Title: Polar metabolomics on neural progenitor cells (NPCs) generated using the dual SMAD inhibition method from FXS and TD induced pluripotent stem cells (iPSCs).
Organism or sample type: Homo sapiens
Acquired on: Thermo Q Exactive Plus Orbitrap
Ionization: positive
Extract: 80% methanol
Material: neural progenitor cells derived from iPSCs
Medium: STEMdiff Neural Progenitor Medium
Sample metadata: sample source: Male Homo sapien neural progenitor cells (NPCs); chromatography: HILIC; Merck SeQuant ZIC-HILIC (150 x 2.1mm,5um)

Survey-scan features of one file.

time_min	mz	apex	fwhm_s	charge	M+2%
2.14	103.076	4.6e6	9	1	-
2.14	147.102	1.8e6	7	-	-
2.16	465.285	4.5e6	11	2	-
2.16	487.299	3.5e6	13	2	-
2.16	509.312	2.8e6	11	2	-
2.16	531.325	1.6e6	11	2	-
2.16	423.275	1.5e6	11	2	-
2.16	445.288	1.3e6	13	2	-
2.16	912.537	9.6e5	11	1	-
2.16	553.338	9.1e5	13	2	-
2.18	571.687	6.6e6	14	3	-
2.18	443.272	4.9e6	11	2	-
2.18	421.259	4.9e6	10	2	-
2.18	824.484	2.3e6	10	1	-
2.18	746.605	2.1e6	31	1	14
2.18	868.510	1.6e6	11	1	-
2.18	630.723	1.6e6	14	-	-
2.18	401.262	1.6e6	11	2	-
2.18	522.355	1.2e6	11	1	-
2.18	645.064	1.1e6	10	3	-
2.18	731.606	1.0e6	28	1	19
2.18	467.301	1.0e6	13	2	-
2.18	82.049	8.6e5	7	-	-
2.18	631.057	8.4e5	14	3	-
2.18	77.213	7.9e5	6	-	-
2.21	738.448	2.0e7	13	2	-
2.21	760.461	1.4e7	14	2	-
2.21	782.474	9.8e6	14	2	-
2.21	512.986	9.4e6	14	3	-
2.21	557.012	8.5e6	14	3	-
2.21	804.487	7.1e6	13	2	-
2.21	586.362	5.8e6	13	3	-
2.21	826.500	4.2e6	13	2	-
2.21	601.038	3.7e6	14	3	-
2.21	848.513	2.8e6	13	2	-
2.21	736.432	2.4e6	11	1	-
2.21	399.246	2.4e6	11	2	-
2.21	780.458	2.4e6	11	1	-
2.21	615.713	2.3e6	14	3	-
2.21	870.526	1.6e6	13	2	-
2.21	377.233	1.5e6	10	2	-
2.21	496.340	1.3e6	11	1	-
2.21	648.380	1.2e6	13	1	-
2.21	892.539	1.0e6	13	2	-
2.21	379.249	8.4e5	13	2	-
2.21	551.336	7.1e5	11	3	-
2.21	914.551	6.7e5	10	2	-
2.23	650.396	3.0e7	13	2	-
2.23	672.409	2.9e7	13	2	-
2.23	694.422	2.8e7	13	2	-
2.23	716.435	2.4e7	13	2	-
2.23	542.336	1.0e7	14	3	-
2.23	527.661	9.4e6	13	3	-
2.23	498.310	6.2e6	13	3	-
2.23	483.635	3.5e6	11	3	-
2.23	692.406	2.2e6	11	1	-
2.23	468.959	2.0e6	10	3	-
2.23	74.712	1.5e6	11	-	-
2.23	77.158	1.5e6	11	-	-
2.23	79.603	1.2e6	11	-	-
2.23	74.767	1.1e6	10	-	-
2.23	507.310	1.0e6	13	3	-
2.23	641.882	9.5e5	10	2	-
2.23	521.986	9.2e5	11	3	-
2.23	72.322	8.9e5	10	-	-
2.23	686.408	7.4e5	6	-	-
2.23	79.659	7.2e5	13	-	-
2.25	628.383	2.5e7	14	2	-
2.25	606.369	2.1e7	13	2	-
2.25	584.356	1.6e7	13	2	-
2.25	562.343	1.1e7	11	2	-
2.25	540.330	8.1e6	13	2	-
2.25	72.266	1.6e6	11	-	-
2.25	558.015	1.5e6	13	-	-
2.25	197.117	1.3e6	7	-	-
2.25	597.856	1.1e6	10	2	-
2.25	536.661	9.0e5	13	3	-
2.25	575.843	7.8e5	11	-	-
2.25	663.895	7.8e5	13	2	-
2.25	619.869	7.0e5	17	2	-
2.28	492.634	8.1e5	16	3	-
2.30	518.317	4.9e6	13	2	-
2.30	209.138	4.2e6	7	1	-
2.30	496.304	2.8e6	11	2	-
2.30	474.291	1.5e6	13	2	-
2.30	226.180	1.0e6	7	-	-
2.30	226.165	9.3e5	7	-	-
2.30	244.191	7.8e5	7	-	-
2.30	531.816	6.7e5	7	2	-
2.33	300.290	7.2e5	14	-	-
2.33	452.278	6.9e5	10	2	-
2.35	813.684	1.9e6	38	1	17
2.37	165.112	5.1e6	7	-	-
2.40	182.139	1.3e6	7	-	-
2.44	299.149	1.9e7	6	1	-
2.44	135.080	1.1e7	6	1	-
2.44	165.076	8.0e6	6	1	-
2.44	344.207	5.6e6	7	1	-
2.44	321.131	4.9e6	7	1	-
2.44	107.086	2.5e6	7	1	-
2.44	316.175	1.9e6	6	1	-
2.44	129.055	1.6e6	6	-	-
2.44	119.086	1.4e6	7	-	-
2.44	147.065	1.2e6	6	-	-
2.44	239.139	1.2e6	19	-	-
2.44	337.104	1.1e6	7	1	-
2.44	239.149	1.0e6	6	-	-
2.44	91.055	9.6e5	7	-	-
2.44	325.145	6.8e5	7	-	-
2.51	195.123	8.7e5	21	-	-
2.56	114.092	3.5e6	11	1	-
2.61	245.136	2.7e6	17	1	-
2.61	289.162	9.1e5	16	-	-
2.61	261.110	8.6e5	11	1	-
2.63	181.026	8.5e5	11	-	-
2.68	86.097	8.9e6	16	-	-
2.68	73.077	1.1e6	16	-	-
2.71	360.362	8.8e6	30	1	4
2.80	144.982	1.5e6	6	-	-
2.80	146.980	8.0e5	6	-	-
2.90	332.331	5.8e7	24	1	3
2.90	362.326	3.6e6	26	1	3
2.90	144.982	2.2e6	6	-	-
2.90	104.107	2.0e6	9	1	-
2.90	146.980	9.8e5	6	-	-
2.94	74.097	3.9e6	21	-	-
2.94	73.077	1.4e6	11	-	-
2.97	298.097	7.5e5	23	1	-
2.99	192.069	9.7e5	26	1	-
3.01	304.300	1.9e7	29	-	-
3.08	305.303	4.1e6	29	-	-
3.18	123.055	1.3e7	17	1	-
3.18	79.022	2.1e6	16	-	-
3.27	144.066	6.8e5	44	-	-
3.35	148.043	1.4e6	20	1	5
3.37	178.123	1.8e6	67	-	-
3.42	176.038	1.1e6	20	1	-
3.49	246.170	1.4e6	26	1	-
3.61	158.096	1.6e6	47	1	-
3.63	320.295	2.3e6	24	1	3
3.63	97.076	2.2e6	50	-	-
3.63	306.264	2.1e6	21	1	-
3.63	144.982	1.3e6	10	-	-
3.63	111.092	1.1e6	47	1	-
3.68	88.076	2.3e6	47	-	-
3.68	72.081	1.0e6	107	1	-
3.70	170.081	2.2e7	14	1	1
3.70	152.071	2.1e6	14	1	-
3.75	271.074	2.8e6	20	1	5
3.82	168.066	1.8e6	16	1	-
3.82	150.055	1.1e6	16	1	-
3.92	232.154	1.1e7	24	-	-
3.94	104.071	9.9e5	106	-	-
3.99	233.158	1.4e6	21	1	-
4.01	379.238	7.0e5	118	-	-
4.09	268.104	2.1e6	17	1	-
4.13	74.097	4.3e6	61	1	-
4.13	73.077	2.0e6	49	1	-
4.20	112.087	8.4e5	174	1	-
4.20	310.216	7.2e5	26	1	-
4.23	222.116	1.2e8	20	1	5
4.23	244.098	6.5e6	24	1	5
4.23	260.071	2.2e6	26	1	8
4.23	465.206	2.1e6	20	-	-
4.23	664.332	8.6e5	11	1	13
4.23	134.027	7.1e5	7	-	-
4.23	325.179	7.0e5	23	-	-
4.25	443.224	8.5e6	14	1	8
4.25	267.173	5.3e6	20	1	-
4.25	686.314	2.1e6	16	1	15
4.25	140.038	1.4e6	18	-	-
4.28	907.423	1.4e6	14	1	27
4.30	126.066	9.3e5	7	-	-
4.30	92.037	7.7e5	143	-	-
4.30	222.107	6.7e5	18	-	-
4.32	136.062	1.8e6	7	-	-
4.35	88.076	2.0e6	13	-	-
4.39	74.097	4.6e6	13	-	-
4.39	202.107	2.8e6	18	1	-
4.39	220.107	6.9e5	18	-	-
4.42	86.097	4.2e6	11	-	-
4.42	136.062	2.6e6	13	1	-
4.42	184.097	1.1e6	18	1	-
4.44	220.118	1.1e8	18	1	-
4.44	126.066	1.5e6	14	1	-
4.44	246.114	1.2e6	17	1	-
4.44	324.091	7.3e5	17	-	-
4.46	242.100	9.7e6	18	1	-
4.46	72.081	7.8e5	13	-	-
4.56	137.046	1.5e7	18	1	-
4.56	114.066	4.4e6	7	1	17
4.56	74.097	3.1e6	10	-	-
4.56	275.075	2.2e6	18	1	-
4.56	291.049	8.8e5	20	-	-
4.63	90.055	9.4e5	30	-	-
4.68	218.139	4.3e6	18	1	-
4.68	144.982	1.2e6	6	-	-
4.70	72.081	1.1e6	10	-	-
4.75	74.097	3.0e6	11	-	-
4.77	234.077	1.0e6	55	-	-
4.80	120.081	3.5e7	14	1	-
4.80	121.084	3.1e6	14	1	-
4.80	103.055	2.4e6	14	1	-
4.80	98.072	1.2e6	178	-	-
4.82	166.086	6.0e7	14	1	-
4.82	118.065	9.2e5	16	1	11
4.84	210.050	1.0e6	16	1	-
4.89	132.066	7.9e5	33	1	-
4.91	114.055	8.7e5	24	-	-
4.91	294.154	7.1e5	23	1	-
4.94	73.077	1.3e6	13	-	-
4.99	88.076	7.0e6	13	1	-
5.03	88.076	7.6e6	10	1	-
5.03	250.080	9.6e5	14	1	-
5.06	455.188	4.5e6	13	1	3
5.08	112.051	3.5e7	16	1	-
5.08	228.098	3.5e6	21	1	-
5.08	73.077	1.2e6	7	-	-
5.13	86.097	4.8e6	9	-	-
5.25	86.097	1.5e7	14	1	-
5.25	72.081	1.5e6	20	1	-
5.25	104.071	1.3e6	80	1	-
5.27	132.102	4.6e7	13	1	-
5.29	133.105	3.2e6	13	1	-
5.32	74.097	3.2e6	52	-	-
5.34	283.070	8.7e5	7	-	-
5.34	241.079	8.6e5	6	-	-
5.34	116.071	7.9e5	50	1	-
5.37	268.103	9.2e5	13	-	-
5.39	152.057	4.1e6	10	1	-
5.41	219.097	7.0e6	13	1	-
5.41	327.206	2.0e6	10	1	-
5.41	110.072	8.5e5	68	-	-
5.44	198.087	6.5e6	14	1	-
5.44	162.076	1.7e6	10	1	-
5.46	239.069	2.1e6	6	-	-
5.46	88.076	1.9e6	25	-	-
5.46	130.050	1.3e6	17	-	-
5.48	204.123	3.7e7	14	1	-
5.51	237.321	1.2e6	11	-	-
5.51	240.911	1.1e6	11	-	-
5.53	239.155	1.2e6	13	-	-
5.53	239.054	1.1e6	8	-	-
5.55	132.102	1.5e7	10	-	-
5.55	240.104	9.8e6	17	-	-
5.55	79.478	6.8e5	13	-	-
5.58	239.106	1.6e9	18	1	5
5.58	477.204	4.0e8	17	1	8
5.58	174.149	1.8e6	17	-	-
5.58	237.317	1.7e6	11	-	-
5.58	240.915	1.6e6	14	-	-
5.58	99.091	1.5e6	14	-	-
5.58	312.195	1.1e6	17	-	-
5.60	715.303	1.6e7	14	1	14
5.60	86.097	9.2e6	11	-	-
5.60	953.401	3.9e6	13	1	20
5.60	221.095	8.6e5	11	-	-
5.60	119.300	8.5e5	17	-	-
5.62	239.093	1.1e7	20	-	-
5.62	370.200	6.4e6	21	1	9
5.62	239.082	1.7e6	14	-	-
5.62	285.167	1.1e6	30	-	-
5.62	243.105	7.5e5	17	-	-
5.62	953.902	7.4e5	13	-	-
5.65	132.102	1.6e7	13	-	-
5.65	131.118	1.9e6	74	-	-
5.65	152.037	1.1e6	18	-	-
5.65	242.098	7.5e5	14	-	-
5.67	239.122	4.3e6	18	-	-
5.67	239.147	1.2e6	11	-	-
5.69	284.164	1.0e7	30	-	-
5.69	118.086	3.0e6	14	-	-
5.69	450.193	1.6e6	31	-	-
5.72	133.032	3.7e6	6	-	-
5.76	388.157	2.7e6	14	1	13
5.76	975.383	1.4e6	27	1	35
5.79	150.058	1.5e7	13	1	-
5.79	737.285	6.1e6	14	1	13
5.79	133.032	4.8e6	7	1	5
5.79	104.053	1.4e6	10	-	-
5.79	73.077	1.3e6	7	-	-
5.79	107.061	1.2e6	4	-	-
5.79	248.149	8.0e5	13	-	-
5.81	205.097	2.5e6	17	1	-
5.81	188.071	2.4e6	14	-	-
5.81	515.161	1.3e6	13	1	12
5.81	131.086	1.3e6	17	-	-
5.81	443.196	1.2e6	13	-	-
5.81	130.050	1.1e6	16	-	-
5.81	342.169	7.5e5	38	-	-
5.81	111.092	6.9e5	14	-	-
5.83	499.187	8.3e6	17	1	7
5.83	327.206	2.2e6	21	1	-
5.83	189.087	1.3e6	13	1	-
5.91	261.088	1.2e7	23	1	5
5.91	88.076	2.4e6	13	-	-
5.93	277.062	4.3e6	24	1	-
5.98	74.097	4.2e6	27	-	-
5.98	86.097	1.8e6	4	-	-
5.98	283.070	8.7e5	34	-	-
6.00	482.191	2.4e6	14	1	4
6.02	112.051	9.8e6	14	1	-
6.02	244.093	4.9e6	14	1	1
6.02	487.178	2.0e6	10	1	4
6.05	88.076	2.5e6	24	-	-
6.05	266.074	1.7e6	14	1	-
6.05	97.076	9.5e5	38	-	-
6.07	86.097	1.9e6	9	-	-
6.12	72.081	1.4e6	19	-	-
6.24	86.097	2.0e6	21	-	-
6.24	282.119	1.2e6	17	1	-
6.26	73.077	1.4e6	21	-	-
6.33	72.081	1.1e7	6	-	-
6.36	189.123	3.6e6	13	1	-
6.38	127.050	2.4e6	13	1	-
6.38	104.071	1.3e6	48	-	-
6.40	118.086	3.7e7	13	1	-
6.40	72.081	1.4e7	10	1	-
6.43	88.076	2.5e6	7	-	-
6.43	100.112	9.5e5	80	-	-
6.50	306.081	2.8e6	17	1	-
6.50	284.099	2.7e6	13	1	-
6.50	152.057	2.3e6	14	1	-
6.52	70.066	1.6e6	4	-	-
6.55	322.055	1.0e6	16	-	-
6.57	116.079	9.4e5	16	-	-
6.62	116.074	3.9e6	17	1	82
6.62	157.097	1.9e6	14	1	-
6.62	116.085	1.6e6	9	-	-
6.62	234.077	1.5e6	77	-	-
6.62	116.054	8.6e5	10	-	-
6.64	354.169	2.2e6	20	1	-
6.64	160.034	1.6e6	13	-	-
6.64	368.166	1.0e6	10	1	14
6.67	116.071	7.5e8	10	1	-
6.67	117.074	4.4e7	14	1	1
6.67	70.066	1.0e7	10	-	-
6.67	115.466	8.7e5	7	-	-
6.67	116.681	8.5e5	10	-	-
6.67	138.053	7.3e5	11	-	-
6.69	71.069	2.0e6	14	-	-
6.71	116.080	9.9e5	16	-	-
6.74	116.112	7.1e5	7	-	-
6.74	116.032	7.0e5	10	-	-
6.76	116.058	1.4e6	9	-	-
6.76	189.123	1.1e6	13	-	-
6.78	182.081	1.8e7	14	1	1
6.78	123.044	1.5e6	14	-	-
6.78	119.049	8.4e5	14	-	-
6.78	250.051	7.5e5	26	-	-
6.81	165.055	4.1e6	14	1	-
6.81	136.076	3.9e6	14	1	-
6.81	86.097	2.0e6	13	1	-
6.81	226.045	1.0e6	14	1	-
6.81	147.044	8.2e5	14	-	-
6.85	72.081	2.3e6	14	-	-
6.90	122.081	1.5e6	6	-	-
6.95	123.041	1.0e6	70	-	-
6.95	118.086	8.5e5	14	-	-
6.97	122.081	3.8e6	6	1	-
6.97	74.097	3.5e6	27	-	-
6.97	88.076	2.6e6	16	-	-
6.97	100.112	9.0e5	73	-	-
6.97	89.108	6.7e5	38	-	-
7.02	104.071	1.3e6	21	-	-
7.02	128.954	7.3e5	14	-	-
7.04	144.982	1.5e6	6	-	-
7.04	86.097	1.4e6	17	-	-
7.04	164.067	7.3e5	37	-	-
7.07	146.118	1.6e8	17	1	-
7.07	162.112	8.2e7	11	1	1
7.07	147.121	1.2e7	17	1	-
7.07	88.076	2.8e6	9	-	-
7.09	87.045	1.3e7	7	1	1
7.14	173.092	1.7e6	13	1	-
7.16	198.089	2.0e6	11	1	-
7.16	146.112	9.2e5	16	-	-
7.16	385.129	7.2e5	13	1	-
7.19	113.108	1.1e6	83	-	-
7.21	87.045	9.7e6	13	-	-
7.23	147.022	2.4e6	14	1	4
7.23	166.053	1.1e6	11	1	6
7.33	247.058	2.5e6	10	1	-
7.33	344.091	9.7e5	9	1	-
7.33	269.039	7.5e5	10	1	-
7.35	255.101	7.2e5	10	1	-
7.38	205.068	3.1e6	9	1	-
7.45	304.086	1.3e6	9	1	-
7.45	287.060	8.8e5	9	-	-
7.50	183.086	9.2e5	14	1	-
7.50	267.137	7.5e5	11	1	-
7.52	219.097	1.6e6	16	-	-
7.57	713.067	9.2e5	9	-	-
7.57	711.069	6.9e5	11	-	-
7.57	338.050	6.8e5	10	-	-
7.57	715.064	6.7e5	10	-	-
7.59	401.158	9.5e5	17	1	-
7.62	178.071	4.6e7	9	1	1
7.62	252.108	2.4e6	9	1	-
7.62	274.092	2.3e6	9	1	-
